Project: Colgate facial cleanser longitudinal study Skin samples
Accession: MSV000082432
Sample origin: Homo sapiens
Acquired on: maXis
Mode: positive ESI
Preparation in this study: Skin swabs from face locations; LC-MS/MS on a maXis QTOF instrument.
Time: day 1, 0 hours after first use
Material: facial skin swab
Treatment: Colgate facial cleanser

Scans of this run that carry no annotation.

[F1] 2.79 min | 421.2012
	421.2047,1000
	249.1120,685
	167.0722,272
	133.0630,181
	419.2318,181
	149.0256,152
	401.1676,150
	403.1864,148
	195.0744,144
	205.0223,144
	233.0873,144
	204.0825,142
	248.0024,138
	419.1139,138
	267.0995,134
	369.1467,134
	402.2558,124
	202.0906,120
	384.2572,116
	174.0608,114
	232.0419,112
	122.0372,110
	250.1157,110
	257.1401,108
	179.0665,106
	156.0316,104
	197.1198,102
	233.1470,102
	183.9070,100
	361.1513,100
	313.0864,96
	374.0299,96
	247.1378,94
	291.1747,94
	223.0359,91
	250.0774,91

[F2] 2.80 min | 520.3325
	520.3267,1000
	503.3037,577
	133.0833,182
	177.1095,157
	504.3249,142
	89.0576,136
	103.0402,101
	517.2831,84
	249.1080,83
	518.2816,76
	219.1010,74
	207.1299,69
	295.1457,62
	342.1971,59
	505.2917,50
	99.0416,49
	191.1001,48
	263.1476,47
	309.2008,46
	283.1833,44
	278.1626,38
	221.1332,38
	279.1523,38
	369.2356,38
	181.0475,37
	323.1461,37
	363.1897,36
	273.1010,36
	337.0924,36
	341.2237,36
	385.1475,36
	189.1090,35
	201.1133,35
	262.1218,34
	202.1266,33
	372.2254,33

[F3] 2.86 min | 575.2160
	572.3571,1000
	249.1125,335
	561.3706,199
	561.3295,190
	573.3464,174
	253.1312,143
	186.0887,140
	571.3329,140
	291.1548,134
	301.1618,120
	257.0907,118
	255.0059,116
	191.1148,115
	496.3046,115
	572.4855,115
	186.1180,113
	336.2657,111
	111.0435,109
	369.1786,109
	299.1844,106
	291.0519,102
	305.0439,102
	240.9846,100
	569.3536,99
	133.0831,97
	249.1449,97
	245.1353,95
	268.1670,95
	445.2112,91
	198.0662,90
	205.0811,90
	385.2764,90
	163.0679,88
	183.1230,88
	266.0531,88
	439.2016,88

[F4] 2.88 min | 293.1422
	293.1406,1000
	139.0553,488
	207.0630,365
	121.0490,321
	103.0405,304
	245.1364,297
	159.1218,290
	277.1129,287
	291.1166,287
	195.0811,280
	247.1468,276
	209.0648,273
	233.0648,239
	291.2335,225
	194.0806,222
	237.0956,218
	253.0874,218
	107.0866,212
	155.1040,212
	225.0882,212
	236.1123,205
	275.1295,188
	276.1583,177
	219.0084,174
	249.1138,174
	251.0789,164
	133.0826,157
	275.1057,157
	269.0395,150
	279.1579,150
	160.0601,147
	83.0478,143
	230.9967,143
	163.1047,140
	249.1463,133
	175.1178,126

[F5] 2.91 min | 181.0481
	181.0511,1000
	163.1349,131
	122.0283,114
	139.0392,105
	123.0064,98
	95.0469,78
	123.0828,75
	137.0906,58
	163.8035,42
	168.0069,28

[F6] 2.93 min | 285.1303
	267.1626,1000
	251.1275,805
	270.1885,797
	249.1411,743
	99.0459,726
	141.0928,726
	181.0878,673
	97.0956,611
	143.0693,549
	283.1253,540
	231.0142,531
	202.1099,522
	225.1181,513
	128.1476,505
	249.1884,505
	109.0972,487
	207.2100,487
	225.2133,478
	280.1601,460
	196.0706,451
	212.1063,443
	119.0538,434
	243.2312,434
	197.0238,425
	207.1333,416
	250.1417,416
	135.0993,389
	191.1832,372
	238.1468,372
	220.2151,354
	239.1791,354
	151.0663,345
	143.1081,319
	254.0784,265
	227.0617,248

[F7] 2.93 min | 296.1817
	89.0586,1000
	133.0865,893
	177.1106,494
	221.1344,186
	279.1443,144
	178.1139,136
	90.0607,134
	277.1226,132
	237.0987,128
	139.0564,116
	134.0929,91
	201.1246,88
	107.0729,82
	175.1033,77
	211.0682,73
	131.0791,71
	139.0368,71
	146.0945,71
	253.0790,70
	263.1468,70
	257.2499,68
	283.1783,68
	275.0602,60
	199.1264,58
	167.0742,57
	238.0964,56
	95.0879,55
	274.1538,55
	239.1313,54
	159.0762,53
	239.2393,53
	86.0913,52
	87.0397,51
	164.1040,50
	213.0097,49
	172.0862,49

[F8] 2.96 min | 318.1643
	133.0867,1000
	89.0609,896
	177.1113,711
	318.1624,305
	283.1509,200
	208.1263,155
	195.1221,152
	229.1376,150
	253.0935,128
	169.1307,125
	281.2209,125
	199.0664,119
	113.0577,116
	220.0603,116
	299.2004,116
	189.1657,114
	155.1140,110
	167.0691,110
	237.1417,103
	150.0625,101
	173.0936,101
	201.1330,99
	108.0475,97
	245.1385,97
	275.1310,96
	241.1183,94
	291.0734,94
	107.0660,92
	111.0800,92
	205.1132,92
	316.2007,92
	277.1134,90
	281.1339,90
	120.0781,88
	232.0739,88
	297.1663,87

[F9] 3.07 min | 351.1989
	133.0836,1000
	177.1104,852
	89.0584,850
	210.1109,231
	221.1298,225
	283.1746,223
	134.0887,187
	188.1052,181
	327.1978,172
	232.1273,170
	175.0903,167
	349.1709,151
	159.0961,143
	349.1081,139
	90.0622,131
	310.0846,118
	222.1451,114
	233.0705,111
	147.1069,103
	178.1103,95
	175.1201,86
	243.1293,86
	309.1827,86
	97.0280,85
	170.1376,85
	195.1214,82
	239.1444,82
	125.1000,78
	170.0761,77
	187.0809,77
	161.0564,75
	133.0576,74
	347.1604,73

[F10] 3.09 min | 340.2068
	133.0839,1000
	89.0594,545
	177.1101,333
	221.1341,118
	338.1006,86
	90.0622,73
	131.0690,70
	87.0424,64
	179.1013,43
	327.2009,42
	338.2390,41
	151.0937,39
	207.1287,39
	164.0984,36
	134.1010,36
	177.0812,35
	299.0457,35
	161.1214,34
	114.0870,33
	139.1085,33
	156.0791,33
	107.0700,32
	155.0949,32
	164.0478,32
	227.0325,31
	237.1046,31
	165.0885,30
	199.1198,30
	265.1670,29
	321.1152,29
	330.6811,29
	233.0394,26
	247.0647,26
	338.1494,26
	303.2003,26
	279.1017,25

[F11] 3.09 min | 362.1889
	133.0863,1000
	89.0597,799
	177.1169,355
	283.1742,282
	177.0990,195
	134.0913,193
	309.1853,155
	265.1666,136
	191.0749,133
	351.2299,128
	122.0774,127
	327.1987,117
	343.1720,113
	347.1536,110
	177.0388,105
	193.1016,99
	327.1007,98
	307.1811,97
	315.1194,97
	151.0830,94
	250.1566,91
	193.1200,87
	227.0607,87
	103.0363,86
	195.1267,86
	323.2130,86
	197.0734,83
	257.1345,80
	184.1411,79
	139.1014,78
	188.0573,78
	178.1242,75
	135.1151,73
	230.1626,73
	112.0872,72
	133.1473,72

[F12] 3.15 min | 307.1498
	307.1494,1000
	291.1330,92
	289.1421,58
	291.1974,35
	207.0601,29
	129.1009,24
	272.1318,24
	181.1209,23
	253.0838,23
	163.1026,22
	169.0860,21
	217.1566,21
	179.0656,21
	195.0899,21
	252.1482,21
	255.1130,19
	231.0935,19
	166.1355,18
	231.9908,18
	251.0998,18
	209.0834,17
	173.0735,17
	219.1418,17
	285.0327,17
	305.1327,17
	216.1460,16
	238.0460,16
	211.0753,15
	218.1044,15
	288.1886,15
	289.2017,14
	161.1264,14
	287.1912,13
	271.1540,12
	280.1237,12
	166.0535,12

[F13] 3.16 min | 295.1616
	295.1616,1000
	277.1571,192
	121.0371,160
	278.1536,110
	210.0863,73
	256.1307,72
	243.0982,64
	274.8718,64
	109.0622,63
	116.0599,61
	237.2202,61
	195.1039,60
	255.2243,58
	145.1068,54
	279.1685,53
	193.0735,52
	263.0845,51
	229.0886,49
	199.1671,47
	200.1515,47
	211.0766,47
	273.1234,47
	139.1170,46
	172.0547,45
	273.0389,45
	293.2078,42
	171.0781,41
	259.1496,38
	293.0941,38
	165.1271,37
	160.0656,36
	235.1311,35
	217.1563,33
	293.1424,33
	250.1435,32
	279.1239,27

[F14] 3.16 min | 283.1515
	283.1507,1000
	189.1195,307
	247.1418,189
	243.0955,185
	95.0869,165
	103.0767,154
	93.0691,143
	167.1076,133
	219.1385,126
	171.1387,122
	165.0868,119
	281.1169,117
	245.1889,113
	243.0626,111
	281.1346,111
	247.2371,107
	107.0459,106
	265.1445,106
	99.0397,104
	223.0756,104
	175.1088,100
	236.1182,98
	165.0582,96
	183.0928,96
	261.0478,93
	154.0976,91
	261.0707,91
	281.1753,91
	170.0806,89
	199.0924,87
	243.2195,87
	236.1594,85
	227.1244,80
	181.1525,74
	255.1868,74
	225.1740,70

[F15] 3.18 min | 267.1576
	249.1535,1000
	209.1125,735
	191.1004,674
	85.0689,456
	161.0620,381
	248.1226,372
	173.0975,349
	144.0650,344
	185.1149,312
	181.1189,307
	233.1181,298
	149.0931,288
	183.1034,274
	109.0963,270
	161.1236,270
	107.0771,260
	190.1338,256
	221.1259,256
	189.1344,251
	167.1119,228
	215.1789,223
	249.1120,219
	97.0602,214
	221.1554,209
	250.1553,186
	251.1926,167
	210.1221,163
	223.0917,139
	251.1413,135
	211.2626,79

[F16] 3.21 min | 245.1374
	245.1408,1000
	145.0969,234
	229.1126,216
	167.0943,200
	197.0590,191
	180.1684,175
	163.1136,162
	191.1037,153
	118.0843,141
	211.1374,141
	205.1275,128
	131.0786,122
	221.0295,103
	226.1516,84
	187.2022,47
	209.1069,47

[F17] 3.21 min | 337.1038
	337.1029,1000
	335.1814,426
	151.0410,101
	281.1391,87
	97.0642,86
	191.1041,83
	288.1744,83
	148.0643,81
	159.0771,79
	95.0869,76
	333.1154,67
	103.0771,64
	168.0984,60
	251.1186,60
	259.1227,60
	261.1493,57
	249.1141,56
	179.1100,54
	317.1879,54
	110.0723,49
	233.1522,48
	283.1414,48
	301.1647,48
	245.1398,46
	132.0977,44
	321.2201,43
	335.1378,41
	116.1076,40
	183.1294,40
	263.0836,40
	110.9996,39
	256.0617,38
	133.0967,36
	301.1950,36
	177.1262,32
	257.1184,32

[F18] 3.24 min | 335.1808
	335.1849,1000
	145.0844,179
	101.0960,167
	75.0533,127
	333.1995,118
	139.1101,117
	291.1533,109
	103.0723,108
	210.0789,97
	276.1732,91
	279.1827,88
	187.1271,86
	276.1232,86
	286.0093,86
	287.1841,79
	293.0841,79
	231.1238,77
	283.1546,77
	158.0955,75
	233.1992,75
	281.2102,75
	333.1668,73
	299.1808,70
	169.0680,68
	235.1693,59
	317.1143,56
	278.0329,30

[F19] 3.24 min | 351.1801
	351.1820,1000
	349.2029,364
	199.1141,122
	191.1527,117
	197.1173,109
	111.0756,106
	202.1179,102
	86.0946,97
	253.1190,94
	107.0832,92
	335.2115,90
	333.2147,87
	183.0966,77
	251.1277,77
	130.0556,76
	261.1353,75
	161.0961,72
	229.1190,67
	179.0596,65
	211.1316,64
	273.0337,64
	159.1147,61
	297.1143,61
	237.1040,57
	303.1938,56
	257.0963,54
	331.1696,52
	271.1580,43
	295.1527,43
	299.1093,43
	333.1574,41
	233.1029,35
	333.7875,34
	97.0223,26
	317.7153,26
	258.1487,23

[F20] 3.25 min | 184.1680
	184.1661,1000
	156.1380,381
	155.0747,163
	155.0961,86
	157.1550,86
	127.1224,84
	159.9645,75
	171.0800,72
	180.1486,66
	151.0809,54
	153.0496,51
	153.0686,50
	181.1160,41

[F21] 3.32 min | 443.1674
	233.0849,1000
	233.1193,211
	441.2487,187
	133.0838,183
	89.0575,166
	103.0345,162
	231.1084,162
	237.1254,141
	167.0716,139
	163.0708,121
	84.0797,118
	372.0509,113
	299.1436,112
	175.1163,106
	87.0405,104
	119.0872,104
	220.1414,100
	87.0529,98
	181.0398,98
	388.2045,98
	235.0834,97
	425.2594,97
	115.0889,94
	379.1294,92
	399.1569,89
	101.0558,83
	175.0833,82
	235.1324,82
	283.1840,79
	190.0411,77
	391.2033,74
	441.1744,74
	205.0897,73
	303.1279,73
	384.1689,73
	189.1070,71

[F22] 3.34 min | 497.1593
	185.0734,1000
	151.0376,824
	313.0991,617
	295.0865,432
	169.0561,395
	495.2131,392
	267.1217,356
	326.1393,340
	167.0698,322
	253.0403,268
	223.0910,261
	97.0210,255
	151.0119,243
	283.0933,228
	185.0966,222
	265.1029,222
	167.0845,216
	215.0264,213
	181.0522,207
	223.1140,207
	107.0829,201
	271.1161,201
	426.0074,198
	127.0302,195
	145.0994,192
	166.0778,192
	127.0427,188
	152.0389,188
	234.0459,185
	293.2198,185
	213.1703,182
	337.1794,179
	153.0977,176
	494.1852,176
	139.0615,173
	166.1060,173

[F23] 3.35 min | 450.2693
	133.0851,1000
	177.1074,754
	89.0610,462
	265.1826,161
	327.2027,142
	199.1415,141
	265.1594,131
	432.2601,115
	131.0650,113
	221.1258,113
	351.2059,113
	199.1144,109
	243.1242,106
	310.1762,106
	375.1785,105
	237.1396,103
	360.1893,101
	139.0551,99
	433.1584,96
	241.0553,95
	283.1978,95
	104.9913,94
	265.0630,94
	433.1956,94
	135.0917,92
	235.0571,87
	433.2253,85
	125.0926,81
	260.1139,81
	384.1364,81
	448.2157,81
	170.0562,80
	179.1227,80
	90.0496,78
	120.0702,78
	285.0596,77

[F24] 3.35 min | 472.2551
	472.2509,1000
	133.0840,920
	177.1087,481
	89.0554,358
	470.2791,270
	221.1339,259
	134.0851,231
	155.0982,171
	181.0678,167
	276.1553,154
	366.1071,149
	117.0861,144
	149.1021,142
	217.1071,128
	441.2639,128
	445.1427,127
	239.1047,123
	95.0443,122
	201.0826,122
	283.1893,122
	244.1556,120
	168.0594,112
	470.1740,112
	172.0982,108
	273.1448,108
	464.2729,108
	469.2684,106
	87.0396,105
	383.1375,103
	307.1833,101
	335.1568,98
	397.1063,98
	178.1159,96
	276.1280,96
	226.0695,95
	185.1101,91

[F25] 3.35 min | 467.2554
	467.2560,1000
	465.2407,564
	133.0849,502
	177.1072,306
	465.2042,231
	235.1223,191
	304.1778,179
	363.1688,175
	192.1111,159
	171.1092,156
	349.1587,152
	275.1289,137
	103.0777,133
	209.1156,133
	240.1524,133
	130.1212,131
	179.0013,131
	407.1739,131
	89.0551,130
	159.0738,124
	449.2798,124
	327.1984,123
	368.0775,121
	182.0872,119
	411.2146,117
	131.0595,116
	273.0339,116
	296.1831,116
	87.0438,112
	221.1245,112
	239.1512,109
	163.1030,105
	335.1848,105
	265.1717,103
	323.1812,103
	309.1959,102

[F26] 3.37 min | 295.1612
	295.1587,1000
	277.1468,425
	121.0385,171
	278.1521,113
	106.0735,94
	123.1164,87
	159.0395,83
	221.1513,82
	225.0673,75
	152.0760,73
	233.1120,71
	97.0640,68
	293.1205,66
	181.0832,64
	191.0946,62
	99.0489,61
	255.2240,61
	279.1910,61
	175.1056,60
	277.2381,60
	181.1590,59
	151.0334,58
	192.0748,56
	293.1524,54
	167.0642,53
	276.1663,50
	173.1263,48
	195.0934,48
	206.1036,48
	211.1413,48
	175.0662,45
	219.1298,45
	161.1172,42
	232.1436,41
	237.2157,41
	122.0558,40

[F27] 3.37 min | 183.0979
	156.1373,1000
	161.0966,750
	95.0880,602
	143.0769,414
	160.9771,359
	165.0951,336
	159.9668,219
	115.9660,125
	179.1072,125
	165.8246,86

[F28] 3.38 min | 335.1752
	261.1152,1000
	333.1681,861
	272.1897,787
	315.6926,740
	181.1164,713
	294.0139,667
	321.0766,639
	137.0562,620
	151.0922,620
	222.0383,583
	288.1702,565
	309.1692,555
	205.1258,537
	243.1562,528
	251.1806,519
	168.0835,509
	333.2279,509
	162.0644,500
	262.2004,500
	222.0783,491
	173.1313,472
	156.0632,463
	249.1257,463
	274.1202,454
	165.1211,444
	237.0921,435
	144.0887,426
	251.1174,426
	291.1406,426
	115.0748,343
	234.0813,343
	320.2928,343
	324.1929,315
	265.1310,287
	259.1664,278
	277.1869,268

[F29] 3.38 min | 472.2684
	133.0831,1000
	89.0587,661
	177.1068,523
	178.1127,237
	133.0558,231
	437.1613,152
	397.2265,142
	155.0696,133
	244.0956,107
	191.0802,105
	199.1199,104
	239.1519,100
	327.2029,99
	124.0670,95
	161.1035,94
	131.0652,92
	309.1552,91
	283.1696,90
	415.2316,88
	455.2313,87
	167.0496,86
	309.1975,86
	102.0572,85
	339.1564,83
	241.1521,81
	250.0429,81
	269.1456,81
	221.1363,79
	311.2128,79
	177.1809,78
	185.1064,78
	265.1567,78
	289.1021,78
	423.1611,77
	455.2592,77
	135.0702,75

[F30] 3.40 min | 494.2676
	133.0848,1000
	177.1103,961
	221.1351,396
	89.0577,303
	492.2651,260
	283.1758,245
	284.1719,219
	337.0944,219
	239.1561,206
	117.0858,197
	293.1255,194
	215.1485,184
	193.0876,182
	218.1060,182
	228.1289,170
	393.2036,170
	275.1330,158
	380.1362,158
	305.1977,155
	211.1116,151
	345.2124,151
	420.2332,151
	460.2917,151
	483.2653,151
	183.0975,148
	397.2020,148
	169.1244,146
	184.0745,146
	403.2412,146
	295.2314,143
	181.0480,141
	201.1240,141
	477.2696,141
	193.1211,138
	233.1058,138
	417.1406,138
